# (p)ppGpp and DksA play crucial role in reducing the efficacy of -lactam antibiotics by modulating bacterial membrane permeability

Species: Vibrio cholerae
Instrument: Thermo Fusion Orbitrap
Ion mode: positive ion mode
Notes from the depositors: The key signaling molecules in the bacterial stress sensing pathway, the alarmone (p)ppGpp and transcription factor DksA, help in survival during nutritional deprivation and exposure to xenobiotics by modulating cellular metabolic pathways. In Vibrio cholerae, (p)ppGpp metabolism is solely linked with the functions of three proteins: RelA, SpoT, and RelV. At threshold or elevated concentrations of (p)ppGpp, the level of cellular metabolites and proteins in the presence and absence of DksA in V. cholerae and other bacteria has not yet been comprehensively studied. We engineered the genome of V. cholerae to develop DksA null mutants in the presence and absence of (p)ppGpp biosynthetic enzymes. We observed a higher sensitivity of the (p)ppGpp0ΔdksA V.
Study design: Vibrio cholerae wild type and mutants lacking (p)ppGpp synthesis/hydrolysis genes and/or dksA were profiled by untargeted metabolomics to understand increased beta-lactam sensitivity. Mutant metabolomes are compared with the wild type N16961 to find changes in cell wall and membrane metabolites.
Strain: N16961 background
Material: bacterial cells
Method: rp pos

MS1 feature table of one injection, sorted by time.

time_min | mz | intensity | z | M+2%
0.13 | 95.0493 | 4.7e3 | - | -
0.16 | 428.3818 | 4.9e3 | - | -
0.19 | 332.2878 | 4.5e3 | - | -
0.19 | 301.0586 | 4.0e3 | - | -
0.19 | 309.2425 | 3.6e3 | - | -
0.22 | 174.0761 | 4.8e3 | - | -
0.22 | 431.0859 | 4.1e3 | - | -
0.25 | 141.0910 | 1.5e4 | - | -
0.25 | 130.1308 | 4.3e3 | - | -
0.25 | 160.0605 | 3.4e3 | - | -
0.28 | 129.0546 | 6.2e3 | - | -
0.28 | 143.0816 | 4.9e3 | - | -
0.28 | 267.2319 | 4.5e3 | - | -
0.31 | 237.1851 | 5.4e3 | - | -
0.31 | 280.0969 | 4.2e3 | - | -
0.34 | 374.1031 | 1.1e4 | - | -
0.34 | 174.1278 | 5.7e3 | - | -
0.34 | 179.1064 | 5.5e3 | - | -
0.34 | 90.0632 | 5.3e3 | - | -
0.34 | 394.3471 | 5.2e3 | - | -
0.34 | 145.0860 | 4.5e3 | - | -
0.34 | 189.1122 | 4.3e3 | - | -
0.34 | 267.2683 | 3.6e3 | - | -
0.34 | 136.0757 | 3.4e3 | - | -
0.37 | 173.0809 | 5.5e3 | - | -
0.37 | 206.0668 | 3.8e3 | - | -
0.37 | 122.9296 | 3.7e3 | - | -
0.37 | 184.9856 | 3.3e3 | - | -
0.40 | 139.1393 | 3.9e3 | - | -
0.43 | 165.0910 | 4.1e4 | - | -
0.43 | 183.1016 | 1.2e4 | - | -
0.43 | 129.0547 | 6.9e3 | - | -
0.43 | 141.0547 | 5.2e3 | - | -
0.43 | 392.2878 | 4.9e3 | - | -
0.43 | 141.0660 | 4.3e3 | - | -
0.43 | 289.2374 | 4.2e3 | - | -
0.43 | 228.2040 | 4.1e3 | - | -
0.43 | 465.1276 | 4.0e3 | - | -
0.46 | 140.0319 | 6.1e3 | - | -
0.46 | 100.1122 | 4.5e3 | - | -
0.49 | 171.1016 | 8.3e3 | - | -
0.49 | 159.1129 | 4.0e3 | - | -
0.55 | 166.9864 | 3.5e4 | - | -
0.55 | 176.9707 | 2.9e4 | - | -
0.55 | 143.9969 | 2.7e4 | - | -
0.55 | 177.0071 | 2.7e4 | - | -
0.60 | 215.1253 | 4.0e4 | - | -
0.60 | 301.1410 | 3.9e4 | - | -
0.60 | 441.2976 | 3.7e4 | - | -
0.60 | 185.1149 | 3.3e4 | - | -
0.60 | 225.1826 | 3.1e4 | - | -
0.60 | 184.0580 | 1.9e4 | - | -
0.60 | 237.1828 | 1.7e4 | - | -
0.60 | 193.1203 | 1.5e4 | - | -
0.60 | 179.1054 | 1.4e4 | - | -
0.60 | 183.1011 | 1.2e4 | - | -
0.69 | 324.0451 | 3.6e4 | - | -
0.69 | 127.0390 | 3.4e4 | - | -
0.69 | 171.0051 | 3.3e4 | - | -
0.69 | 207.0050 | 3.2e4 | - | -
0.69 | 109.0284 | 2.3e4 | - | -
0.69 | 231.0262 | 2.1e4 | - | -
0.72 | 337.0404 | 3.2e4 | - | -
0.72 | 97.0285 | 1.9e4 | - | -
0.72 | 85.0285 | 1.4e4 | - | -
0.72 | 86.0602 | 9.8e3 | - | -
0.75 | 261.0580 | 2.0e4 | - | -
0.75 | 207.0975 | 1.5e4 | - | -
0.75 | 113.0234 | 1.4e4 | - | -
0.78 | 381.0795 | 4.6e4 | - | -
0.78 | 173.0421 | 4.2e4 | - | -
0.78 | 115.0368 | 3.6e4 | - | -
0.78 | 186.0760 | 3.0e4 | - | -
0.78 | 138.0550 | 1.9e4 | - | -
0.78 | 260.0530 | 1.7e4 | - | -
0.78 | 405.0096 | 1.5e4 | - | -
0.78 | 99.0442 | 1.4e4 | - | -
0.78 | 93.0548 | 1.2e4 | - | -
0.78 | 146.0812 | 9.2e3 | - | -
0.78 | 158.0812 | 7.3e3 | - | -
0.81 | 70.0653 | 3.6e4 | - | -
0.81 | 429.0893 | 3.1e4 | - | -
0.81 | 144.0656 | 2.9e4 | - | -
0.81 | 257.0744 | 2.6e4 | - | -
0.81 | 145.0495 | 2.6e4 | - | -
0.81 | 206.1023 | 1.4e4 | - | -
0.81 | 163.0603 | 1.2e4 | - | -
0.81 | 276.1553 | 1.1e4 | - | -
0.81 | 100.0758 | 9.1e3 | - | -
0.81 | 239.2369 | 5.5e3 | - | -
0.84 | 689.2111 | 4.7e4 | 1 | -
0.84 | 384.0804 | 2.5e4 | - | -
0.84 | 339.0702 | 2.0e4 | - | -
0.84 | 851.2639 | 1.3e4 | - | -
0.84 | 206.0661 | 7.5e3 | - | -
0.87 | 194.1176 | 1.9e4 | - | -
0.87 | 163.1482 | 7.0e3 | - | -
0.87 | 369.3518 | 5.9e3 | - | -
0.87 | 187.1692 | 5.5e3 | - | -
0.90 | 217.0319 | 2.8e4 | - | -
0.90 | 125.0384 | 2.0e4 | - | -
0.90 | 141.0909 | 1.3e4 | - | -
0.90 | 237.0793 | 1.3e4 | - | -
0.90 | 374.1029 | 8.7e3 | - | -
0.90 | 477.1465 | 5.3e3 | - | -
0.93 | 178.9928 | 2.3e4 | - | -
0.93 | 172.9848 | 8.4e3 | - | -
0.93 | 181.0712 | 6.0e3 | - | -
0.96 | 234.9536 | 2.3e4 | - | -
0.96 | 233.9458 | 2.1e4 | - | -
0.96 | 205.0473 | 1.7e4 | - | -
0.96 | 203.0036 | 1.5e4 | - | -
0.96 | 184.1180 | 1.1e4 | - | -
0.96 | 404.9743 | 6.3e3 | - | -
0.96 | 159.1017 | 5.8e3 | - | -
0.96 | 299.0853 | 5.5e3 | - | -
0.96 | 118.9791 | 5.4e3 | - | -
0.96 | 236.9919 | 5.0e3 | - | -
0.96 | 334.9964 | 4.7e3 | - | -
0.96 | 213.1486 | 4.0e3 | - | -
0.99 | 293.0084 | 3.3e4 | - | -
0.99 | 306.9973 | 3.0e4 | - | -
0.99 | 321.9619 | 2.0e4 | - | -
0.99 | 204.9924 | 1.7e4 | - | -
0.99 | 322.9698 | 1.5e4 | - | -
0.99 | 291.0198 | 1.2e4 | - | -
0.99 | 441.0190 | 1.1e4 | - | -
0.99 | 404.1270 | 7.5e3 | - | -
0.99 | 224.9248 | 6.9e3 | - | -
0.99 | 498.9832 | 6.3e3 | - | -
0.99 | 273.1673 | 6.0e3 | - | -
0.99 | 165.1275 | 4.7e3 | - | -
1.02 | 347.0252 | 1.3e4 | - | -
1.02 | 171.1016 | 9.4e3 | - | -
1.02 | 119.0704 | 6.4e3 | - | -
1.05 | 162.9737 | 3.8e4 | - | -
1.05 | 178.9460 | 2.2e4 | - | -
1.05 | 256.9600 | 1.7e4 | - | -
1.05 | 194.9902 | 1.4e4 | - | -
1.05 | 223.9437 | 1.1e4 | - | -
1.05 | 165.0067 | 9.2e3 | - | -
1.05 | 209.9644 | 8.8e3 | - | -
1.05 | 317.2122 | 7.8e3 | - | -
1.05 | 449.1214 | 6.1e3 | - | -
1.05 | 174.1278 | 5.2e3 | - | -
1.05 | 394.3471 | 4.7e3 | - | -
1.08 | 180.9842 | 1.8e4 | - | -
1.08 | 80.0208 | 1.8e4 | - | -
1.08 | 141.0910 | 1.5e4 | - | -
1.08 | 484.2015 | 1.4e4 | - | -
1.08 | 391.1824 | 1.1e4 | - | -
1.08 | 233.1571 | 8.9e3 | - | -
1.08 | 251.0439 | 6.0e3 | - | -
1.08 | 157.0244 | 5.7e3 | - | -
1.08 | 160.0969 | 4.5e3 | - | -
1.11 | 247.1289 | 4.3e4 | - | -
1.11 | 136.0618 | 3.0e4 | - | -
1.11 | 339.0701 | 1.7e4 | - | -
1.14 | 242.5620 | 4.6e4 | - | -
1.14 | 484.1168 | 3.5e4 | - | -
1.14 | 153.0537 | 1.8e4 | - | -
1.14 | 225.1846 | 7.6e3 | - | -
1.17 | 190.0126 | 4.5e4 | - | -
1.17 | 395.1423 | 3.4e4 | - | -
1.17 | 245.0768 | 1.3e4 | - | -
1.17 | 392.3372 | 9.7e3 | - | -
1.17 | 370.0523 | 9.0e3 | - | -
1.17 | 149.0962 | 7.8e3 | - | -
1.17 | 211.0689 | 6.7e3 | - | -
1.17 | 93.0128 | 5.3e3 | - | -
1.20 | 349.0545 | 2.8e4 | - | -
1.20 | 196.9870 | 2.8e4 | - | -
1.20 | 212.9594 | 2.6e4 | - | -
1.20 | 243.9778 | 1.6e4 | - | -
1.20 | 267.0588 | 1.2e4 | - | -
1.20 | 130.0863 | 1.2e4 | - | -
1.20 | 259.0925 | 1.1e4 | - | -
1.20 | 398.0960 | 1.0e4 | - | -
1.20 | 301.1508 | 6.6e3 | - | -
1.20 | 163.0605 | 5.6e3 | - | -
1.20 | 349.0677 | 4.6e3 | - | -
1.20 | 166.0944 | 4.4e3 | - | -
1.23 | 205.0707 | 3.3e4 | - | -
1.23 | 240.1078 | 3.1e4 | - | -
1.23 | 214.9976 | 2.7e4 | - | -
1.23 | 187.0601 | 1.6e4 | - | -
1.23 | 135.0166 | 1.5e4 | - | -
1.23 | 306.3004 | 1.5e4 | - | -
1.23 | 199.0200 | 1.3e4 | - | -
1.23 | 344.0885 | 1.2e4 | - | -
1.23 | 320.1453 | 7.4e3 | - | -
1.23 | 441.1110 | 6.1e3 | - | -
1.25 | 261.0372 | 3.5e4 | - | -
1.25 | 231.0976 | 2.5e4 | - | -
1.25 | 320.3160 | 2.5e4 | 1 | -
1.25 | 184.9856 | 7.7e3 | - | -
1.25 | 158.0029 | 7.5e3 | - | -
1.25 | 219.1340 | 6.9e3 | - | -
1.25 | 143.9969 | 6.6e3 | - | -
1.25 | 136.1050 | 5.1e3 | - | -
1.28 | 234.0972 | 1.8e4 | - | -
1.28 | 172.9770 | 1.7e4 | - | -
1.28 | 217.1071 | 8.2e3 | - | -
1.28 | 84.0809 | 8.0e3 | - | -
1.28 | 332.2796 | 7.7e3 | - | -
1.28 | 128.0194 | 5.3e3 | - | -
1.28 | 394.9228 | 5.2e3 | - | -
1.31 | 125.9863 | 1.5e4 | - | -
1.31 | 125.0390 | 1.3e4 | - | -
1.31 | 176.0554 | 1.3e4 | - | -
1.31 | 286.0898 | 1.0e4 | - | -
1.31 | 118.9791 | 4.5e3 | - | -
1.31 | 380.0854 | 4.0e3 | - | -
1.34 | 123.0554 | 3.1e4 | - | -
1.34 | 330.0731 | 1.7e4 | - | -
1.34 | 193.1211 | 6.7e3 | - | -
1.34 | 289.1508 | 5.7e3 | - | -
1.34 | 394.3470 | 3.8e3 | - | -
1.37 | 183.1011 | 7.6e3 | - | -
1.37 | 243.2319 | 5.9e3 | - | -
1.37 | 303.1664 | 5.1e3 | - | -
1.37 | 203.1431 | 5.0e3 | - | -
1.37 | 200.9723 | 3.9e3 | - | -
1.40 | 168.0655 | 1.5e4 | - | -
1.40 | 131.0340 | 1.3e4 | - | -
1.40 | 148.0427 | 1.0e4 | - | -
1.40 | 113.9638 | 6.7e3 | - | -
1.40 | 251.0697 | 6.6e3 | - | -
1.40 | 248.9674 | 6.2e3 | - | -
1.40 | 376.2595 | 5.5e3 | - | -
1.40 | 100.1122 | 4.9e3 | - | -
1.40 | 236.0766 | 4.8e3 | - | -
1.40 | 161.1325 | 4.0e3 | - | -
1.43 | 130.9652 | 2.5e4 | - | -
1.43 | 104.0530 | 2.4e4 | - | -
1.43 | 76.0395 | 8.9e3 | - | -
1.43 | 100.0839 | 8.1e3 | - | -
1.43 | 173.0791 | 5.3e3 | - | -
1.43 | 392.2878 | 5.0e3 | - | -
1.43 | 270.2510 | 4.1e3 | - | -
1.43 | 218.1833 | 3.8e3 | - | -
1.46 | 165.0910 | 3.6e4 | - | -
1.46 | 171.0264 | 2.3e4 | - | -
1.46 | 165.1638 | 6.7e3 | - | -
1.46 | 460.9494 | 6.0e3 | - | -
1.46 | 256.1601 | 5.0e3 | - | -
1.46 | 128.1071 | 4.6e3 | - | -
1.46 | 236.2090 | 3.7e3 | - | -
1.49 | 680.1103 | 9.8e3 | - | -
1.49 | 282.2793 | 7.0e3 | - | -
1.49 | 304.1140 | 6.9e3 | - | -
1.49 | 286.2823 | 4.7e3 | - | -
1.49 | 141.0139 | 4.1e3 | - | -
1.52 | 220.0816 | 1.3e4 | - | -
1.52 | 159.0652 | 6.8e3 | - | -
1.52 | 112.0839 | 4.6e3 | - | -
1.52 | 365.0688 | 4.6e3 | - | -
1.52 | 267.2319 | 4.6e3 | - | -
1.52 | 81.0449 | 4.4e3 | - | -
1.55 | 165.0910 | 3.9e4 | - | -
1.55 | 141.0910 | 1.7e4 | - | -
1.55 | 240.1078 | 1.5e4 | - | -
1.55 | 143.0816 | 5.8e3 | - | -
1.55 | 242.2196 | 5.5e3 | - | -
1.55 | 383.1677 | 5.4e3 | - | -
1.55 | 211.1329 | 5.0e3 | - | -
1.55 | 158.1257 | 4.7e3 | - | -
1.55 | 285.2424 | 4.6e3 | - | -
1.55 | 91.0544 | 4.2e3 | - | -
1.58 | 205.0707 | 1.9e4 | - | -
1.58 | 187.0601 | 1.2e4 | - | -
1.58 | 223.1604 | 6.7e3 | - | -
1.58 | 141.0547 | 5.4e3 | - | -
1.58 | 173.0804 | 4.3e3 | - | -
1.58 | 142.1672 | 4.1e3 | - | -
1.58 | 272.2666 | 4.1e3 | - | -
1.58 | 189.0006 | 3.9e3 | - | -
1.61 | 210.0609 | 1.8e4 | - | -
1.61 | 291.9513 | 6.6e3 | - | -
1.61 | 225.1829 | 6.4e3 | - | -
1.61 | 96.0890 | 3.7e3 | - | -
1.64 | 175.0017 | 4.3e4 | - | -
1.64 | 381.1018 | 1.7e4 | - | -
1.64 | 296.0635 | 1.4e4 | - | -
1.64 | 129.0183 | 1.3e4 | - | -
1.64 | 224.1142 | 1.2e4 | - | -
1.64 | 373.0807 | 7.0e3 | - | -
1.64 | 205.1183 | 6.0e3 | - | -
1.64 | 223.0965 | 5.8e3 | - | -
1.64 | 165.1274 | 5.7e3 | - | -
1.64 | 174.1278 | 5.3e3 | - | -
1.64 | 193.0343 | 4.9e3 | - | -
1.64 | 160.0248 | 4.9e3 | - | -
1.64 | 201.1122 | 4.8e3 | - | -
1.67 | 215.0162 | 3.9e4 | - | -
1.67 | 138.0429 | 3.9e4 | - | -
1.67 | 477.0420 | 1.7e4 | - | -
1.67 | 298.1147 | 1.4e4 | - | -
1.67 | 311.0403 | 1.1e4 | - | -
1.67 | 220.9983 | 1.1e4 | - | -
1.67 | 351.0549 | 9.6e3 | - | -
1.67 | 274.0815 | 9.1e3 | - | -
1.67 | 183.1015 | 8.8e3 | - | -
1.67 | 147.0289 | 8.1e3 | - | -
1.67 | 250.1299 | 7.7e3 | - | -
1.67 | 175.0237 | 6.4e3 | - | -
1.67 | 236.9982 | 5.2e3 | - | -
1.67 | 243.1955 | 4.0e3 | - | -
1.70 | 224.0778 | 1.5e4 | - | -
1.70 | 276.9868 | 1.1e4 | - | -
1.70 | 182.1037 | 1.1e4 | - | -
1.70 | 93.0700 | 1.1e4 | - | -
1.70 | 419.2631 | 1.1e4 | - | -
1.70 | 115.0388 | 8.0e3 | - | -
1.70 | 299.1264 | 7.6e3 | - | -
1.70 | 153.0545 | 5.7e3 | - | -
1.73 | 158.0812 | 6.6e3 | - | -
1.73 | 159.1129 | 5.8e3 | - | -
1.73 | 197.1150 | 4.9e3 | - | -
1.73 | 191.1795 | 4.5e3 | - | -
1.76 | 247.1289 | 2.5e4 | - | -
1.76 | 129.0544 | 7.7e3 | - | -
1.76 | 187.1077 | 7.1e3 | - | -
1.76 | 320.1453 | 6.1e3 | - | -
1.76 | 139.0390 | 4.9e3 | - | -
1.76 | 267.2683 | 4.8e3 | - | -
1.76 | 197.1168 | 4.4e3 | - | -
1.76 | 143.0340 | 4.2e3 | - | -
1.76 | 251.2370 | 4.1e3 | - | -
1.76 | 226.1591 | 4.1e3 | - | -
1.76 | 594.1582 | 3.6e3 | - | -
1.79 | 169.0860 | 8.1e3 | - | -
1.79 | 129.0544 | 7.0e3 | - | -
1.79 | 275.1351 | 6.7e3 | - | -
1.79 | 201.1849 | 6.3e3 | - | -
1.79 | 86.1047 | 6.2e3 | - | -
1.79 | 318.1298 | 5.4e3 | - | -
1.82 | 149.9611 | 4.6e4 | - | -
1.82 | 84.0445 | 1.6e4 | - | -
1.82 | 166.0724 | 1.1e4 | - | -
1.82 | 374.1033 | 9.2e3 | - | -
1.82 | 430.0887 | 6.6e3 | - | -
1.82 | 207.2108 | 5.5e3 | - | -
1.82 | 460.9496 | 5.1e3 | - | -
1.82 | 90.0632 | 4.7e3 | - | -
1.85 | 152.0319 | 4.3e4 | - | -
1.85 | 77.0599 | 1.2e4 | - | -
1.85 | 246.1449 | 1.0e4 | - | -
1.85 | 215.2006 | 7.0e3 | - | -
1.85 | 187.1693 | 6.5e3 | - | -
1.85 | 384.9674 | 4.9e3 | - | -
1.85 | 464.1308 | 4.7e3 | - | -
1.87 | 290.1347 | 2.4e4 | - | -
1.87 | 246.1167 | 5.5e3 | - | -
1.87 | 162.0584 | 5.4e3 | - | -
1.90 | 130.9652 | 2.4e4 | - | -
1.90 | 183.1014 | 9.5e3 | - | -
1.90 | 217.1070 | 7.5e3 | - | -
1.90 | 179.1795 | 4.6e3 | - | -
1.90 | 375.1017 | 4.5e3 | - | -
1.90 | 236.2091 | 4.3e3 | - | -
1.93 | 266.0424 | 9.0e3 | - | -
1.93 | 680.1106 | 5.8e3 | - | -
1.93 | 88.0395 | 4.8e3 | - | -
1.93 | 128.1071 | 4.7e3 | - | -
1.93 | 93.0128 | 4.7e3 | - | -
1.93 | 95.0493 | 4.3e3 | - | -
1.93 | 257.2112 | 4.2e3 | - | -
1.96 | 245.1132 | 4.7e4 | - | -
1.96 | 120.9809 | 2.8e4 | - | -
1.96 | 368.0856 | 7.5e3 | - | -
1.96 | 161.0961 | 6.6e3 | - | -
1.99 | 141.0910 | 1.6e4 | - | -
1.99 | 132.9983 | 1.4e4 | - | -
1.99 | 163.0182 | 1.3e4 | - | -
1.99 | 278.1833 | 5.5e3 | - | -
1.99 | 115.0503 | 4.9e3 | - | -
1.99 | 153.0340 | 4.0e3 | - | -
1.99 | 181.0851 | 4.0e3 | - | -
2.02 | 332.0755 | 1.3e4 | - | -
2.02 | 256.2352 | 1.2e4 | - | -
2.02 | 235.2461 | 1.1e4 | - | -
2.02 | 233.1133 | 9.6e3 | - | -
2.02 | 468.1020 | 6.5e3 | - | -
2.02 | 208.1777 | 5.8e3 | - | -
2.02 | 229.1432 | 4.4e3 | - | -
2.02 | 189.1122 | 4.0e3 | - | -
2.05 | 259.1037 | 3.7e4 | - | -
2.05 | 121.0398 | 8.1e3 | - | -
2.05 | 119.0704 | 6.1e3 | - | -
2.05 | 431.0682 | 6.0e3 | - | -
2.05 | 520.1394 | 5.8e3 | - | -
2.05 | 170.0813 | 5.4e3 | - | -
2.05 | 107.0010 | 5.2e3 | - | -
2.05 | 174.1278 | 5.0e3 | - | -
2.05 | 239.1490 | 4.3e3 | - | -
2.05 | 431.0859 | 3.9e3 | - | -
2.05 | 194.1469 | 3.6e3 | - | -
2.08 | 139.0503 | 2.8e4 | - | -
2.08 | 149.1325 | 8.5e3 | - | -
